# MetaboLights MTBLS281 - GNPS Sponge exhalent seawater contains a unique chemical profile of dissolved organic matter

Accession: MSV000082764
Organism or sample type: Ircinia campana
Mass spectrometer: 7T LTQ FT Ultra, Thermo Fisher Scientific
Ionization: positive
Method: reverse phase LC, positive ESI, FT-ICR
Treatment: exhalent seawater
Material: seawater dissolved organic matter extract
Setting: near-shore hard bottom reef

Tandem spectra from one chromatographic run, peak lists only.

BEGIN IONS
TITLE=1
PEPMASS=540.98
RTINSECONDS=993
459.1118 50
477.1039 46
495.2905 87
504.9819 152
522.1586 258
522.9803 999
END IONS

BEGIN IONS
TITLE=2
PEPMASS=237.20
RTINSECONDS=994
147.0116 85
149.1138 43
163.0157 86
165.0117 218
177.0516 81
181.0106 41
191.0268 153
192.1221 153
195.0845 68
201.1171 102
219.0974 999
END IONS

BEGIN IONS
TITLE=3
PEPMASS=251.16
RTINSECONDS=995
118.8503 44
163.1455 41
177.1429 43
187.0808 60
189.1049 49
191.1777 125
193.2066 92
201.0945 96
205.0858 161
209.0546 107
215.1389 90
223.2180 93
233.0650 999
233.9539 43
END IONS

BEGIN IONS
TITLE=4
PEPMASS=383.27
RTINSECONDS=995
192.0583 999
322.9813 56
337.2058 157
338.1034 62
339.0469 74
341.1879 42
347.2459 152
355.1765 73
365.0022 763
365.9922 132
END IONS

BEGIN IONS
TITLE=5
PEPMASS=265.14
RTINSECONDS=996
191.0746 59
201.1051 64
203.0852 72
204.9937 113
207.0753 82
219.0623 357
220.8763 55
223.1599 59
229.0576 101
237.1184 93
247.0501 999
248.0679 70
END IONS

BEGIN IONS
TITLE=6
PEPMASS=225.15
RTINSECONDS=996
112.9204 64
137.0899 62
151.0044 53
165.0387 157
169.1121 75
179.0999 204
181.0379 75
183.1861 54
189.1656 168
193.0028 66
197.0961 193
206.2572 61
207.0334 999
210.1888 58
END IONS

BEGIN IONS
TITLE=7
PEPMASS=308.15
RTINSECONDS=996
113.9616 122
181.0633 60
204.0533 999
218.0994 247
232.0929 250
242.1653 103
262.1141 42
263.1563 43
265.1463 41
266.1765 76
272.2020 41
280.1704 45
289.1717 168
290.1890 352
291.1756 131
END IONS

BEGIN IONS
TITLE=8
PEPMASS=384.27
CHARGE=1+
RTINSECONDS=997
192.0593 709
193.0611 743
247.1489 77
257.2058 40
271.2318 42
321.1618 92
330.4040 69
337.9077 96
339.1098 179
340.2831 89
348.2327 71
349.1988 162
356.0668 98
356.9919 70
366.1372 999
367.1393 610
374.7144 70
END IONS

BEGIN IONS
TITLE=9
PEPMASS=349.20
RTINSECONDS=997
251.0828 86
271.1253 43
285.1114 56
289.2219 70
303.1926 135
305.1967 58
313.0906 167
321.2037 45
331.0501 999
END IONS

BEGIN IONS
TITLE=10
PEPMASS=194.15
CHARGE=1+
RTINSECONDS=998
118.9760 411
119.9897 999
120.9529 413
END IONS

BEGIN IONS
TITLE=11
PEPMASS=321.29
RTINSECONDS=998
130.1237 234
257.2242 76
259.1611 57
261.0078 57
263.2266 43
275.1593 158
277.1563 44
279.1790 41
285.1526 160
293.2169 60
303.1198 999
304.0454 92
END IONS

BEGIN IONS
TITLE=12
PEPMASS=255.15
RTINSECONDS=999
140.9361 42
177.1507 42
179.1769 83
185.0891 41
194.0486 74
195.1266 100
209.0613 66
210.1288 44
213.0047 67
219.1060 123
227.1095 91
237.0904 999
END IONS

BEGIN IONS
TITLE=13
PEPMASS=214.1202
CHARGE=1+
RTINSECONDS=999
88.1200 47
128.0762 98
152.0014 49
153.9144 50
155.1368 51
156.0439 56
157.9673 385
168.0456 195
170.9948 67
172.0147 100
172.9224 108
186.8446 70
195.0938 57
195.9987 999
197.1771 130
199.2096 88
END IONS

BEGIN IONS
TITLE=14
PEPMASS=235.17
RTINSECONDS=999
131.1370 43
159.1511 43
161.0339 44
162.9963 54
173.1486 42
175.0531 132
177.0818 58
179.1170 320
189.1208 112
193.1016 94
199.1913 86
207.0751 205
217.0161 999
218.0016 51
220.1476 47
END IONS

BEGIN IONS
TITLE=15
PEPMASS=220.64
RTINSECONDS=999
123.1124 42
125.0264 49
137.0019 95
147.1525 59
149.0101 192
151.1539 41
152.1461 42
153.1302 42
157.1613 57
158.1163 41
159.1335 62
159.9644 53
160.9987 182
162.1091 75
162.9522 278
164.0654 80
164.8380 40
174.1277 165
175.1765 266
176.0313 119
177.0602 167
178.0578 227
178.9743 199
187.8726 53
192.1565 197
193.1026 305
202.1243 597
203.0928 999
204.1751 191
205.1060 141
206.2162 47
END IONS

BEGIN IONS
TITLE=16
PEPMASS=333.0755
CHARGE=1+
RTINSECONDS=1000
271.0440 183
287.1046 71
305.1517 40
315.1267 999
END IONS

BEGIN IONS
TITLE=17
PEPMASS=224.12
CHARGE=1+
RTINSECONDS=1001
163.0981 999
164.0330 215
172.1252 91
177.0414 263
178.0079 73
205.0551 420
206.0227 135
END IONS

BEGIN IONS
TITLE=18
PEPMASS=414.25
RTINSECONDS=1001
192.0865 695
223.0250 999
396.0430 260
396.9538 63
END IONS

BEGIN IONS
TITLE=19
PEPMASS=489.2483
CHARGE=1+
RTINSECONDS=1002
200.0482 73
223.1128 111
249.0642 401
267.0197 999
443.1324 51
453.0796 82
470.2609 55
471.1416 295
END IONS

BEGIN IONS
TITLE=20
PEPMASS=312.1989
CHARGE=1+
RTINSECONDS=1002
234.2414 71
250.1344 61
252.2217 116
266.1298 127
267.0324 610
268.2457 41
270.1501 66
271.0619 203
274.1572 45
276.2839 56
277.0780 76
284.0059 110
294.1739 999
295.0460 154
END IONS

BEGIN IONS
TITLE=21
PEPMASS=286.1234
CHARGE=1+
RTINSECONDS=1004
161.9135 78
185.1998 47
188.0768 44
198.2159 62
213.0862 40
215.9349 49
217.9470 55
226.2254 77
226.9751 52
228.0434 56
229.0016 64
233.1323 42
240.1104 203
241.0858 46
241.9727 90
243.1609 44
244.2675 81
249.2094 75
250.0822 264
258.1915 144
267.1208 290
268.0767 999
269.0025 240
270.2828 51
273.8810 53
END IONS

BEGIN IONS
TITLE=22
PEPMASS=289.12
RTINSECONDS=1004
161.0111 48
188.8822 63
191.0696 121
229.1961 99
231.0209 68
235.1204 41
243.0765 151
245.0073 45
246.9818 60
253.1278 100
261.1526 70
270.1591 199
271.1259 999
END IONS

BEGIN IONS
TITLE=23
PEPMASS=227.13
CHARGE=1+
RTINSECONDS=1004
99.0259 55
109.0019 47
123.0208 99
124.9987 43
129.0782 59
137.0528 122
147.1134 70
148.9382 43
165.0616 311
165.9857 165
166.9137 477
171.0067 68
174.1233 76
181.1277 294
183.0652 109
185.1405 92
191.1237 45
199.1549 117
206.9971 47
209.0546 999
209.9763 56
212.1122 67
END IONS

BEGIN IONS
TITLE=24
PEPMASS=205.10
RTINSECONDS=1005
162.9852 357
172.0490 141
177.0095 999
END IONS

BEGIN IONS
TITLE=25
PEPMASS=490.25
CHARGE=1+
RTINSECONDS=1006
177.1479 101
200.1106 172
205.1796 65
223.0507 72
224.1142 86
249.1168 348
250.0541 290
267.0956 887
267.9754 999
363.2984 72
426.4149 58
427.1422 60
444.3070 91
445.1790 53
446.0533 83
447.2008 68
454.1711 155
455.0078 177
471.0781 268
472.2183 519
473.0407 260
END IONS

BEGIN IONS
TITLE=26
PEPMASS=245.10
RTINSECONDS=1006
171.1318 44
175.1048 50
185.0969 192
187.1995 98
188.9904 99
199.1796 323
200.9752 88
203.0201 382
204.9675 121
208.9417 88
216.1479 47
217.0169 349
226.1980 96
227.1129 999
227.9436 114
245.0983 820
END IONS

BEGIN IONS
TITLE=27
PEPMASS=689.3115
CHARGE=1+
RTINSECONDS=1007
423.2777 58
466.9011 190
471.1901 54
489.7309 40
505.2168 51
526.3741 108
569.3911 40
602.9711 60
607.3669 82
614.4732 54
625.2161 44
627.3120 92
639.2711 52
642.7778 77
645.4153 132
652.1121 110
653.0359 258
654.2592 49
656.1912 41
664.3458 45
670.2401 146
671.1119 999
672.2963 94
END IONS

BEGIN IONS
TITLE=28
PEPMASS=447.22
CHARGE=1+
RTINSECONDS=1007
163.0052 92
165.0358 53
223.0528 999
224.0924 595
225.0753 753
429.0576 147
END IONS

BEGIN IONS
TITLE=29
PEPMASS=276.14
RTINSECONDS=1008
188.2115 47
204.0280 48
218.1175 49
219.8542 46
230.0576 181
232.1022 89
234.1364 101
244.2293 42
248.1491 54
258.1241 999
259.1660 106
267.1858 54
END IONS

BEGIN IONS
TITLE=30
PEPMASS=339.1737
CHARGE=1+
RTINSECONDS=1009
309.1515 84
321.0234 172
323.0812 50
324.1870 999
325.1120 222
END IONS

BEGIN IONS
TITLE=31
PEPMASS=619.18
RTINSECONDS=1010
223.0644 597
397.0069 999
491.1609 110
495.2424 42
537.1409 42
572.5917 85
573.2485 50
575.1290 69
583.0612 170
600.1162 198
600.6694 148
601.2809 874
602.3163 49
609.9729 67
END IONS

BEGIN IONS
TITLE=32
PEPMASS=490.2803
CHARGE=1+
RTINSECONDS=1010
223.0870 210
249.0929 66
267.0196 123
267.9240 134
268.9825 268
363.1098 76
363.9355 71
389.0811 41
417.2075 80
426.9819 74
429.1838 49
431.0634 41
437.2188 71
445.1835 158
447.1227 90
455.0935 333
456.2424 50
463.1507 75
473.0221 999
473.9771 78
END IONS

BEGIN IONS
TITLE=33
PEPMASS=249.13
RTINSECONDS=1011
177.0364 343
189.1422 47
191.0363 55
192.9885 679
200.0953 524
203.1286 73
205.0364 999
219.1237 120
221.0729 99
231.0944 350
END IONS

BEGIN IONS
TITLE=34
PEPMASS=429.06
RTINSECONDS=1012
147.1595 135
161.2062 40
269.9872 44
301.0266 63
311.1423 46
340.9801 40
347.1671 67
364.8886 40
367.2180 76
369.1197 63
382.0633 57
382.8701 78
383.4042 53
384.2208 48
392.0359 76
393.0529 113
410.1263 206
411.1308 999
END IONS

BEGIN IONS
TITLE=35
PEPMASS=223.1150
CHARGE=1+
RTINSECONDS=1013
150.9956 41
162.9897 999
172.0703 104
177.0106 326
205.0165 530
END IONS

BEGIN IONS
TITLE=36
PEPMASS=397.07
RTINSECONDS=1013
159.1068 42
161.0226 54
163.1391 40
164.0743 238
175.1357 58
178.0589 77
189.0270 87
191.1284 79
199.1791 48
201.0775 55
250.9972 431
252.1018 334
276.0550 71
351.2306 50
379.0180 999
END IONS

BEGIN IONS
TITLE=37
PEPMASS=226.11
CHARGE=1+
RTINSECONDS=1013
163.9545 51
164.9806 377
165.9407 999
173.0269 107
179.0164 76
179.9411 348
208.0793 696
END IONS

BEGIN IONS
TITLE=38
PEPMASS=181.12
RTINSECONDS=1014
95.0179 145
106.9811 170
120.9697 137
122.9869 106
124.9609 53
134.9375 999
137.0231 49
139.0088 167
145.0018 197
153.0950 65
163.0466 964
END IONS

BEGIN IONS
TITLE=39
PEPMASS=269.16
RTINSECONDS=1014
201.0792 143
207.0865 128
251.0661 999
END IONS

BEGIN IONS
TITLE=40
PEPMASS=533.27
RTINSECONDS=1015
249.0988 149
267.0693 368
311.1699 120
397.3803 57
401.2644 41
405.3523 61
427.3028 52
452.1631 44
453.2339 46
471.2823 40
473.1082 41
479.1290 45
479.8166 55
487.2373 157
489.0077 74
497.1469 193
498.0890 68
514.1925 43
515.1310 999
516.1622 118
524.3185 45
END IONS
